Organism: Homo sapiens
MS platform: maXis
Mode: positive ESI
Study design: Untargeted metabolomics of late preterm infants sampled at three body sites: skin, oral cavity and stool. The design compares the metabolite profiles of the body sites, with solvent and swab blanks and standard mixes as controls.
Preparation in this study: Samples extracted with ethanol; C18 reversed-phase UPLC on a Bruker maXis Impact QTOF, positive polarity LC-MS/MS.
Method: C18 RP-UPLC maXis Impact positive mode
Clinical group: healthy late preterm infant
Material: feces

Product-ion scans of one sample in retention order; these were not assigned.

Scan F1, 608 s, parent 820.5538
{"ms2": [[820.5532,100],[789.4464,2],[745.4175,2],[701.3940,2],[671.4262,3],[670.9225,7],[670.4199,9],[659.4293,2],[311.2852,2],[310.2819,15],[309.2787,64],[283.2634,2],[265.2527,5],[247.2426,3],[210.1157,2],[188.1038,3],[177.1120,4],[166.0907,5],[144.0779,3],[135.1176,2],[133.0867,7],[89.0608,3]]}

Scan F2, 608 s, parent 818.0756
{"ms2": [[789.4416,2],[745.4180,2],[671.4224,3],[670.9217,8],[670.4213,11],[659.9282,3],[659.4305,3],[311.2872,3],[310.2822,22],[309.2787,100],[283.2634,3],[266.2560,2],[265.2525,8],[247.2415,4],[210.1164,2],[188.1033,4],[177.1125,8],[166.0906,5],[153.1287,2],[144.0780,5],[133.0867,12],[89.0615,5]]}

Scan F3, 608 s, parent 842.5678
{"ms2": [[842.5663,100],[840.5884,2],[840.0877,3],[833.4725,2],[693.4376,2],[692.9339,4],[692.4337,7],[681.9479,2],[311.2873,3],[310.2826,19],[309.2788,80],[283.2636,2],[265.2518,6],[247.2423,4],[232.1296,2],[210.1169,2],[188.1039,5],[177.1123,4],[166.0902,5],[144.0784,7],[133.0867,8],[89.0609,4]]}

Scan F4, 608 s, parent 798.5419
{"ms2": [[798.5404,100],[789.4457,2],[745.4197,2],[701.3942,2],[657.3693,1],[649.4124,2],[648.9083,6],[648.4084,10],[637.4186,2],[311.2861,2],[310.2824,14],[309.2789,58],[283.2636,2],[265.2529,6],[247.2419,3],[188.1038,3],[177.1127,3],[166.0905,4],[144.0779,3],[135.1173,1],[133.0865,5],[89.0607,2]]}

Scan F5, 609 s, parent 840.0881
{"ms2": [[840.0879,3],[833.4717,3],[789.4510,2],[692.9375,6],[692.4332,8],[681.4431,2],[353.3052,2],[311.2847,3],[310.2820,23],[309.2792,100],[299.2587,2],[265.2518,8],[247.2424,3],[221.1380,3],[210.1167,3],[188.1031,5],[177.1132,7],[166.0908,6],[144.0784,5],[133.0872,12],[89.0607,6]]}

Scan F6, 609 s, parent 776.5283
{"ms2": [[776.5269,100],[745.4176,2],[701.3955,2],[657.3652,1],[627.3973,4],[626.8962,9],[626.3942,13],[311.2842,2],[310.2818,13],[309.2788,56],[283.2640,2],[265.2526,5],[247.2419,3],[210.1157,1],[188.1044,2],[177.1120,2],[166.0914,3],[153.1287,1],[149.1326,1],[144.0776,3],[133.0867,5],[89.0610,3]]}

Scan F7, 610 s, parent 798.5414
{"ms2": [[798.5397,100],[789.4430,2],[745.4241,2],[701.3945,2],[649.4068,3],[648.9094,6],[648.4065,9],[637.4157,1],[311.2858,2],[310.2820,14],[309.2790,59],[283.2624,2],[265.2523,6],[247.2419,3],[232.1305,1],[210.1165,1],[188.1043,3],[177.1119,3],[166.0905,4],[144.0783,4],[133.0864,6],[89.0614,2]]}

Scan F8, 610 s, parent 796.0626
{"ms2": [[789.4419,2],[745.4175,2],[701.3895,2],[649.4084,5],[648.9075,11],[648.4075,13],[311.2840,3],[310.2823,22],[309.2785,100],[299.2578,2],[283.2625,3],[265.2522,8],[247.2420,6],[221.1376,2],[210.1170,2],[188.1040,3],[177.1124,6],[166.0905,5],[153.1277,2],[144.0784,5],[133.0866,8],[89.0614,5]]}

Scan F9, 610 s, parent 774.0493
{"ms2": [[745.4186,3],[701.3911,2],[627.3981,4],[626.8968,12],[626.3944,19],[311.2864,3],[310.2823,25],[309.2786,100],[283.2629,3],[265.2523,10],[247.2428,5],[221.1367,3],[188.1040,3],[177.1127,6],[166.0909,5],[149.1333,2],[144.0776,4],[135.1181,3],[133.0869,12],[89.0614,4]]}

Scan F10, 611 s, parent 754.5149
{"ms2": [[754.5135,100],[745.4177,2],[701.3921,2],[605.8859,1],[605.3841,4],[604.8824,12],[604.3807,17],[311.2872,2],[310.2824,11],[309.2787,50],[283.2627,2],[265.2528,5],[247.2418,3],[188.1044,2],[177.1125,3],[166.0909,2],[163.1486,1],[149.1330,1],[144.0775,2],[135.1175,1],[133.0873,4],[89.0611,2]]}

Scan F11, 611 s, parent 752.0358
{"ms2": [[745.4180,3],[701.3926,3],[657.3678,2],[613.3400,2],[605.3827,5],[604.8826,15],[604.3808,24],[311.2841,3],[310.2820,23],[309.2788,100],[283.2642,4],[265.2524,11],[247.2428,5],[188.1043,3],[177.1133,6],[166.0906,4],[153.1279,2],[149.1349,2],[144.0780,4],[135.1166,2],[133.0865,10],[89.0611,4]]}

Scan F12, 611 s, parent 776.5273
{"ms2": [[776.5267,100],[745.4174,2],[701.3959,2],[657.3652,1],[627.3992,4],[626.8944,9],[626.3942,13],[311.2855,2],[310.2819,14],[309.2790,59],[283.2644,3],[265.2523,6],[247.2425,3],[188.1047,2],[177.1128,3],[166.0912,3],[163.1489,1],[149.1330,1],[144.0778,4],[133.0867,5],[95.0876,2],[89.0610,3]]}

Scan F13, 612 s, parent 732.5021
{"ms2": [[732.5010,100],[701.3907,1],[613.3445,1],[583.3692,4],[582.8697,10],[582.3677,14],[310.2827,10],[309.2790,41],[283.2634,2],[265.2522,5],[247.2422,3],[188.1039,1],[181.1598,1],[177.1118,2],[166.0898,2],[163.1491,1],[153.1286,1],[149.1328,1],[144.0778,2],[135.1174,1],[133.0867,3],[89.0614,2]]}

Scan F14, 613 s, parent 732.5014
{"ms2": [[732.5001,100],[701.3895,2],[657.3649,1],[613.3411,2],[583.8685,2],[583.3706,4],[582.8686,12],[582.3683,19],[311.2872,1],[310.2818,10],[309.2787,46],[283.2644,2],[265.2524,5],[247.2422,3],[188.1037,2],[177.1134,2],[166.0912,2],[144.0780,2],[135.1172,2],[133.0862,3],[97.1023,1],[89.0610,2]]}

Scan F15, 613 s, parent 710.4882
{"ms2": [[710.4876,100],[657.3644,1],[561.8591,1],[561.3586,3],[560.8569,9],[560.3536,17],[311.2880,1],[310.2820,8],[309.2790,38],[283.2628,2],[265.2524,5],[247.2435,3],[177.1124,1],[166.0906,1],[153.1288,1],[149.1335,1],[144.0785,1],[139.1122,1],[135.1168,1],[133.0874,3],[121.1022,1],[89.0609,2]]}

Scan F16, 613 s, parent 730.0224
{"ms2": [[701.3908,3],[657.3683,4],[583.3696,5],[582.8699,20],[582.3668,30],[311.2890,3],[310.2830,21],[309.2789,100],[283.2627,4],[266.2574,3],[265.2526,12],[262.2555,2],[247.2421,6],[188.1026,3],[177.1133,5],[167.1426,2],[166.0917,4],[153.1286,3],[149.1326,4],[144.0766,4],[133.0872,9],[89.0613,5]]}

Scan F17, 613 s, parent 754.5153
{"ms2": [[754.5139,100],[745.4211,2],[701.3893,2],[657.3688,2],[605.3820,3],[604.8845,7],[604.3831,14],[310.2832,11],[309.2790,51],[283.2628,2],[265.2522,4],[247.2420,4],[188.1041,1],[177.1648,2],[177.1115,2],[166.0906,3],[149.1334,1],[144.0789,3],[139.1113,2],[135.1180,2],[133.0861,6],[89.0618,3]]}

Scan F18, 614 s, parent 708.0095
{"ms2": [[657.3641,3],[613.3385,3],[561.3595,6],[560.8553,23],[560.3540,42],[311.2889,3],[310.2821,22],[309.2789,100],[283.2609,4],[265.2528,12],[247.2421,8],[195.1740,3],[177.1127,5],[167.1436,3],[166.0922,3],[163.1475,3],[153.1294,3],[149.1323,4],[144.0772,4],[135.1176,3],[133.0865,10],[89.0611,6]]}

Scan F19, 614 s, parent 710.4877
{"ms2": [[710.4874,100],[707.4895,1],[701.3987,1],[657.3664,1],[613.3400,1],[561.3560,4],[560.8563,10],[560.3526,17],[311.2890,2],[310.2812,8],[309.2793,33],[283.2641,1],[265.2518,5],[247.2418,3],[177.1118,1],[166.0909,1],[149.1341,2],[144.0778,2],[135.1173,1],[133.0859,4],[97.1029,1],[89.0619,2]]}

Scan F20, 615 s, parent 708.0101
{"ms2": [[657.3640,3],[613.3432,3],[561.3538,6],[560.8567,21],[560.3538,44],[365.1366,6],[311.2888,5],[310.2830,26],[309.2790,100],[299.2574,3],[283.2641,6],[265.2524,12],[247.2424,7],[188.1054,3],[177.1119,4],[166.0922,4],[163.1496,4],[149.1316,4],[144.0774,6],[135.1182,6],[133.0876,12],[89.0601,4]]}

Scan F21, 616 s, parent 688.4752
{"ms2": [[688.4748,100],[613.3409,1],[539.3389,3],[538.8419,10],[538.3404,19],[311.2896,1],[310.2814,7],[309.2798,29],[307.2213,1],[283.2633,1],[265.2520,3],[247.2431,2],[177.1649,1],[177.1107,2],[166.0912,2],[153.1306,1],[144.0787,2],[137.1362,1],[135.1178,1],[133.0863,2],[111.1151,1],[97.1024,1]]}

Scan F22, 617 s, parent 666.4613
{"ms2": [[666.4614,100],[664.4674,3],[663.9407,2],[663.4630,8],[517.8307,2],[517.3359,4],[516.8312,10],[516.3282,16],[311.2963,5],[310.2865,5],[309.2797,29],[307.7263,1],[266.2596,2],[265.2549,2],[247.2397,3],[166.0910,2],[163.1490,2],[144.0779,2],[135.1174,3],[133.0862,6],[111.0816,1],[89.0612,2]]}

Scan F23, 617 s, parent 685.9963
{"ms2": [[684.4702,5],[683.4876,5],[613.3298,5],[539.3390,4],[538.8434,21],[538.3433,37],[401.2261,7],[311.2878,6],[310.2808,21],[309.2799,100],[265.2535,12],[247.2449,8],[239.1505,4],[210.1159,6],[177.1649,5],[177.1125,6],[149.1362,4],[144.0776,6],[135.1167,4],[133.0855,18],[125.0981,6],[89.0618,9]]}

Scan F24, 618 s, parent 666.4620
{"ms2": [[666.4601,100],[664.4692,9],[663.4673,16],[543.3824,2],[517.3328,3],[516.8329,10],[516.3238,12],[329.2292,2],[311.2886,3],[310.2836,5],[309.2792,23],[307.7211,3],[195.1235,2],[177.1157,3],[135.1160,2],[133.0862,6],[89.0605,4]]}

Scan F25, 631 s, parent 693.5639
{"ms2": [[693.5636,100],[691.7858,4],[691.4527,7],[413.3113,2],[412.3125,9],[411.3079,48],[311.2968,4],[310.2830,3],[309.2798,4],[227.2027,4]]}

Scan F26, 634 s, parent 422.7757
{"ms2": [[421.2038,7],[237.0509,5],[199.0000,14],[181.9955,6],[180.9892,100],[162.9803,38],[152.9966,44],[134.9846,8]]}

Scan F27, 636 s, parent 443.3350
{"ms2": [[443.3347,100],[441.3521,5],[441.3213,6],[389.1703,6]]}

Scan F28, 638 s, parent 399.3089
{"ms2": [[399.3086,100],[396.3658,3],[247.9319,3],[189.0044,3],[133.9752,4],[117.9619,4],[116.9734,4],[115.9652,16]]}

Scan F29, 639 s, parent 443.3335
{"ms2": [[443.3346,100],[441.3206,5],[389.1769,8],[179.0649,5],[177.0303,4]]}

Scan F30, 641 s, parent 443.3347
{"ms2": [[443.3344,100],[441.3118,5],[390.1813,4],[389.1670,9],[259.0385,5],[121.1020,5]]}
